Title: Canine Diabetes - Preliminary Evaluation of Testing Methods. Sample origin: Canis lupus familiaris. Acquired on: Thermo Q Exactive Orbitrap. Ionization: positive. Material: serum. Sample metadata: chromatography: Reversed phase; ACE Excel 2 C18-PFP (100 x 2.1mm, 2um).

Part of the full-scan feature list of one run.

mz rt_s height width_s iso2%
334.1388 499 1.9e5 3 -
90.5068 499 1.8e5 13 -
192.1015 500 1.8e5 3 -
137.1322 500 1.7e5 5 -
249.4936 500 1.3e5 14 -
231.1223 500 1.2e5 4 -
271.1146 500 4.1e5 3 -
329.0791 500 1.4e5 3 -
73.5317 500 1.2e5 12 -
440.5565 501 9.6e4 3 -
313.1616 501 9.2e4 4 -
283.1509 501 8.9e4 3 -
234.1312 502 3.8e5 3 -
269.1356 502 9.8e4 6 -
309.1300 502 8.1e4 6 -
227.1274 502 7.3e4 4 -
209.1144 503 3.5e5 6 -
180.0804 503 3.1e5 3 -
150.1275 503 2.6e5 4 -
169.1219 503 1.5e5 7 -
151.1114 503 1.1e5 5 -
235.0935 503 1.0e5 9 -
295.1146 504 3.3e5 4 -
95.0438 504 2.1e5 54 -
248.0733 504 1.8e5 3 -
290.1590 504 1.2e5 3 -
168.1091 504 1.2e5 3 -
146.5701 504 8.2e4 9 -
273.1666 504 3.7e5 6 -
251.1847 504 2.8e5 6 -
155.1063 504 1.7e5 21 -
212.1253 504 1.1e5 13 -
88.5090 504 9.5e4 48 -
187.0962 504 8.0e4 4 -
208.1327 505 2.1e5 3 -
205.0967 505 1.8e5 5 -
90.5067 505 1.6e5 6 -
204.1226 505 1.4e5 3 -
386.2738 505 1.1e5 6 -
171.0885 505 1.1e5 3 -
265.1040 505 1.1e5 6 -
255.1199 505 8.8e4 14 -
163.0455 505 8.6e4 103 -
271.1146 506 4.0e5 4 -
209.0916 506 9.6e4 3 -
145.1221 507 7.7e5 3 -
164.0737 507 7.3e5 3 -
130.0497 507 6.6e5 4 -
147.0472 507 5.6e5 3 -
156.5362 507 4.6e5 3 -
152.0377 507 4.1e5 4 -
118.0683 507 3.8e5 3 -
143.0324 507 3.6e5 3 -
133.0647 507 3.0e5 3 -
160.0789 507 2.3e5 3 -
153.5779 507 2.0e5 3 -
146.0597 507 1.5e5 3 -
125.0961 507 1.3e5 11 -
217.1905 507 1.2e5 16 -
171.5318 507 7.6e4 3 -
151.0185 508 1.0e5 4 -
91.5045 508 8.3e4 13 -
182.1286 508 2.1e5 3 -
207.1586 509 2.1e5 9 -
229.1407 509 1.9e5 9 -
270.0787 509 1.6e5 3 -
317.1486 510 1.2e5 3 -
129.0075 511 9.3e5 3 -
150.0226 511 8.5e5 3 -
88.0393 511 7.8e5 3 -
160.0237 511 7.1e5 3 -
127.5259 511 6.5e5 3 -
256.0785 511 5.2e5 3 -
170.0339 511 5.0e5 3 -
213.0178 511 4.0e5 3 -
313.0699 511 3.7e5 3 -
459.2557 511 2.5e5 3 -
228.9902 511 2.4e5 3 -
318.0488 511 2.3e5 3 -
74.0235 511 2.2e5 3 -
257.0074 511 2.1e5 3 -
254.0442 511 2.0e5 3 -
151.5171 511 2.0e5 3 -
306.1904 511 1.8e5 3 -
141.5319 511 1.8e5 3 -
385.2186 511 1.8e5 3 -
329.0420 511 1.7e5 3 -
158.5261 511 1.6e5 3 -
138.5146 511 1.5e5 3 -
116.0182 511 1.4e5 3 -
221.9985 511 1.3e5 3 -
278.0604 511 1.1e5 3 -
139.0750 511 1.0e5 30 -
148.0392 511 8.3e4 3 -
283.1145 511 4.2e5 4 -
184.1441 511 4.2e5 3 -
186.1119 511 1.6e5 3 -
363.2369 511 1.4e5 6 -
278.1592 511 1.4e5 3 -
329.1565 511 1.2e5 4 -
341.1562 511 1.1e5 10 -
302.1128 512 3.2e5 3 -
285.1307 512 1.4e5 3 -
79.0178 513 3.2e5 12 -
90.5067 513 1.8e5 6 -
123.0446 513 1.0e5 7 -
136.5438 513 8.9e4 3 -
148.0517 514 9.0e5 4 -
157.0857 514 3.2e5 4 -
175.0961 514 1.6e5 4 -
168.5649 514 1.3e5 4 -
148.5534 514 9.7e4 4 -
235.0936 514 8.1e4 4 -
254.0692 514 7.6e4 3 -
82.0221 515 6.0e5 22 -
213.1117 515 1.1e5 4 -
313.1615 515 1.5e5 4 -
90.5497 515 9.5e4 14 -
77.9985 516 1.3e5 6 -
73.5316 516 1.3e5 5 -
295.1145 516 1.2e5 4 -
155.5045 516 1.0e5 39 -
265.1042 516 7.5e4 9 -
73.5316 519 1.2e5 4 -
271.1146 519 4.5e5 3 -
157.5440 519 1.5e5 3 -
356.2633 519 8.1e4 9 -
148.0754 519 8.0e4 3 -
361.2188 519 7.5e4 6 -
137.0309 519 7.4e4 3 -
182.1285 520 9.4e5 3 -
194.0808 520 3.1e5 3 -
204.1105 520 1.1e5 3 -
149.0448 520 8.0e4 7 -
139.0517 521 7.3e5 3 -
83.5169 521 2.4e5 4 -
164.5583 521 2.1e5 3 -
88.5090 521 9.4e4 27 -
181.0990 521 7.5e4 3 -
91.5045 521 7.3e4 9 -
283.1145 522 1.9e5 3 -
77.9985 522 1.7e5 26 -
196.0963 522 1.0e5 2 -
363.2367 522 7.1e5 4 -
221.6086 522 2.9e5 3 -
201.0958 522 1.6e5 5 -
385.2190 522 9.2e4 4 -
241.1042 523 2.1e5 3 -
134.0597 523 1.2e5 3 -
285.1306 523 1.0e5 4 -
430.1060 523 9.6e4 4 -
167.1062 523 8.9e4 6 -
311.1458 523 8.0e4 7 -
169.0856 524 2.6e5 3 -
83.5358 524 8.5e4 86 -
83.5168 525 2.1e5 5 -
167.5570 525 7.2e4 9 -
208.1902 526 3.8e5 4 -
130.5620 526 3.3e5 4 -
121.5567 526 2.5e5 4 -
111.0802 526 1.5e5 5 -
247.0846 526 1.3e5 4 -
400.2896 526 1.3e5 8 -
101.0961 526 1.2e5 4 -
188.1276 526 1.1e5 4 -
150.0560 526 7.6e4 4 -
89.0597 526 5.3e5 4 -
168.0158 526 3.1e5 310 -
79.0178 526 2.9e5 5 -
144.0385 526 2.9e5 4 -
164.5517 526 2.8e5 3 -
166.0860 526 2.7e5 3 -
142.1224 526 2.6e5 4 -
130.0861 526 2.4e5 4 -
282.0099 526 2.4e5 5 -
194.1747 526 2.2e5 4 -
120.0806 526 1.7e5 3 -
142.5717 526 1.5e5 4 -
162.0911 526 1.4e5 3 -
231.0758 526 1.4e5 4 -
171.0053 526 1.4e5 304 -
153.0908 526 1.3e5 8 -
217.1331 526 1.2e5 3 -
323.0365 526 1.2e5 5 -
145.1220 526 8.7e4 4 -
91.5044 526 7.9e4 3 -
281.0583 528 8.2e4 4 -
95.0438 529 2.3e5 20 -
82.0221 529 5.8e5 7 -
329.1562 529 2.6e5 4 -
183.1012 529 1.5e5 4 -
140.0542 529 1.4e5 19 -
313.1614 529 1.1e5 4 -
82.0192 529 1.1e5 22 -
139.0177 530 7.6e5 227 -
197.1149 530 1.3e5 5 -
444.3155 530 8.9e4 7 -
82.5184 530 8.3e4 89 -
223.0956 530 7.7e4 4 -
79.0178 531 2.7e5 8 -
251.1249 531 1.7e5 6 -
202.1434 531 1.5e5 3 -
285.1304 531 1.1e5 5 -
177.0493 532 4.8e5 3 -
156.5361 532 3.8e5 3 -
179.0634 532 2.5e5 4 -
130.0649 532 2.5e5 4 -
184.1330 532 1.1e5 5 -
211.1323 532 8.3e4 5 -
90.5067 533 2.0e5 18 -
171.5645 533 1.2e5 2 -
137.0595 533 1.0e5 3 -
285.0049 533 4.5e5 3 -
283.0070 533 4.4e5 3 -
245.1378 533 2.1e5 4 -
126.0049 533 7.4e4 84 -
217.1065 535 5.9e5 4 -
271.1145 535 4.4e5 4 -
319.1103 535 2.9e5 3 -
234.1330 535 1.8e5 3 -
169.0569 535 1.3e5 3 -
341.1563 535 1.1e5 9 -
88.5090 535 8.9e4 9 -
293.1352 535 8.1e4 9 -
73.5316 536 1.1e5 6 -
91.5045 536 8.6e4 17 -
221.6085 536 8.5e4 5 -
309.2263 537 3.0e5 6 -
83.5169 537 2.1e5 11 -
253.1767 537 2.0e5 3 -
365.1197 537 1.9e5 2 -
326.2529 537 1.1e5 6 -
280.1746 537 1.1e5 4 -
213.1842 537 8.8e4 3 -
146.4993 537 8.5e4 88 -
82.0221 537 5.8e5 15 -
331.2082 537 2.7e5 6 -
129.1273 537 2.3e5 6 -
285.1303 537 1.8e5 4 -
153.0544 538 3.8e5 8 -
260.1850 538 1.8e5 3 -
102.0064 539 3.0e5 58 -
221.6088 540 3.5e5 6 -
345.2264 540 3.0e5 6 -
363.2370 540 2.4e5 5 -
201.0958 540 9.1e4 5 -
385.2190 540 8.8e4 5 -
207.1588 541 5.1e5 3 -
224.1851 541 2.9e5 3 -
229.1408 541 2.7e5 4 -
82.5371 542 4.1e5 18 -
83.5169 542 2.2e5 7 -
329.1564 543 3.0e5 4 -
222.1105 543 8.6e4 5 -
114.0662 543 7.8e4 6 -
133.0885 543 5.5e5 4 -
134.0963 543 4.2e5 3 -
79.0178 543 3.0e5 8 -
95.0438 543 2.5e5 35 -
380.2637 543 2.1e5 5 -
106.0645 543 8.2e4 3 -
327.2158 543 7.6e4 8 -
202.1222 544 8.5e5 4 -
102.5323 544 6.1e5 292 -
130.0651 544 3.4e5 4 -
183.1011 544 1.0e5 5 -
218.1384 544 8.2e4 3 -
363.2368 546 2.2e5 3 -
414.3054 547 8.2e4 7 -
187.0864 547 1.9e5 3 -
73.5317 547 1.2e5 11 -
371.1689 547 1.1e5 3 -
277.1040 547 1.0e5 8 -
255.0934 547 8.7e4 3 -
90.5068 548 1.9e5 16 -
90.0086 548 1.1e5 45 -
111.5367 549 4.5e5 230 -
233.0915 549 3.7e5 3 -
329.1564 549 2.2e5 4 -
182.0809 550 4.7e5 3 -
352.1959 550 1.6e5 2 -
269.1357 550 1.6e5 10 -
151.5440 550 1.4e5 3 -
183.1378 550 1.4e5 4 -
223.1302 550 1.2e5 7 -
122.0601 550 9.2e4 4 -
221.1280 550 5.9e5 3 -
166.0497 550 4.8e5 3 -
82.5371 550 3.7e5 12 -
148.0391 550 2.9e5 3 -
243.1100 550 2.5e5 3 -
83.5169 550 2.2e5 8 -
177.1270 550 2.1e5 5 -
143.5285 550 1.6e5 3 -
120.0443 550 1.3e5 3 -
138.0548 550 1.1e5 3 -
458.3319 550 7.4e4 8 -
195.1375 551 3.0e5 3 -
208.1304 551 2.7e5 14 -
265.0815 551 2.3e5 3 -
199.1304 551 1.9e5 4 -
177.1481 551 1.5e5 3 -
321.1441 551 1.4e5 3 -
234.5802 551 1.3e5 5 -
167.0698 551 9.9e4 5 -
406.2067 551 9.6e4 2 -
188.0705 551 7.5e4 4 -
202.1433 552 3.9e5 3 -
184.0572 552 3.0e5 3 -
269.0891 552 1.3e5 3 -
441.2446 552 9.8e4 6 -
205.0968 552 7.6e4 4 -
157.1222 552 7.4e4 16 -
186.1486 553 2.0e5 13 -
219.1375 553 8.3e4 3 -
209.1164 553 7.6e4 4 -
171.1012 553 5.4e5 4 -
189.1117 553 3.2e5 3 -
175.5727 553 3.2e5 3 -
268.0851 553 1.4e5 3 -
125.0961 553 1.1e5 5 -
91.5045 553 9.9e4 18 -
134.5461 553 9.5e4 3 -
143.5514 553 8.4e4 3 -
251.1848 553 8.4e4 3 -
163.5439 554 6.3e5 6 -
188.0613 554 1.5e5 3 -
242.0476 554 1.2e5 4 -
152.0360 554 1.2e5 4 -
79.0178 555 2.9e5 10 -
83.5169 555 2.1e5 10 -
502.3575 555 7.3e4 8 -
141.1272 555 7.2e4 12 -
88.5090 556 9.0e4 19 -
148.0754 557 2.5e5 3 -
109.1013 557 1.3e5 7 -
147.0619 557 1.1e5 4 -
279.1196 558 2.3e5 5 -
274.1642 558 1.1e5 4 -
82.0221 559 5.8e5 11 -
205.0597 559 1.3e5 3 -
256.1687 559 8.4e4 3 -
155.0467 559 7.8e4 3 -
186.0184 560 1.7e5 140 -
82.0191 560 1.2e5 11 -
208.1539 560 9.6e5 4 -
131.1065 560 5.2e5 8 -
102.0067 560 2.9e5 9 -
156.0672 560 2.2e5 7 -
73.0648 560 2.0e5 8 -
236.1850 560 1.9e5 4 -
222.1694 560 1.3e5 4 -
220.0998 561 5.6e5 3 -
220.1361 561 3.1e5 2 -
170.5534 561 1.5e5 3 -
90.5067 562 2.3e5 4 -
228.1013 563 1.0e5 7 -
201.1119 563 9.6e4 5 -
102.0607 563 3.1e5 89 -
251.1613 563 2.3e5 3 -
251.1249 563 1.8e5 3 -
73.5316 563 1.3e5 17 -
211.1688 563 9.9e4 3 -
90.5483 563 8.8e4 16 -
83.5168 564 2.2e5 7 -
516.2984 565 1.6e5 3 -
321.0208 565 9.9e4 5 -
267.1198 567 2.1e5 4 -
262.1644 567 8.6e4 5 -
345.2264 567 4.0e5 3 -
216.1590 567 3.5e5 3 -
384.2947 567 2.3e5 6 -
389.2500 567 1.3e5 6 -
367.2680 567 1.3e5 6 -
155.0593 567 8.6e4 7 -
79.0178 568 2.4e5 8 -
95.0438 568 2.2e5 7 -
212.6035 568 1.6e5 5 -
73.5316 568 1.6e5 9 -
88.5090 568 1.0e5 46 -
214.1221 568 8.1e4 4 -
185.0230 569 3.7e5 262 -
239.1248 569 2.8e5 5 -
441.2447 569 7.3e4 7 -
327.2157 570 2.6e5 5 -
367.2080 570 1.0e5 5 -
291.1948 571 8.9e4 3 -
222.0578 572 1.4e5 4 -
103.5317 572 1.1e5 174 -
130.1588 572 8.0e4 4 -
194.0808 573 5.3e5 3 -
218.2110 573 3.3e5 3 -
79.0178 573 2.3e5 4 -
220.1692 573 1.6e5 3 -
273.1378 574 3.4e5 4 -
201.1117 574 2.4e5 4 -
161.0594 574 2.4e5 4 -
83.5169 574 2.2e5 10 -
227.1272 574 9.8e4 7 -
183.1012 575 1.6e5 4 -
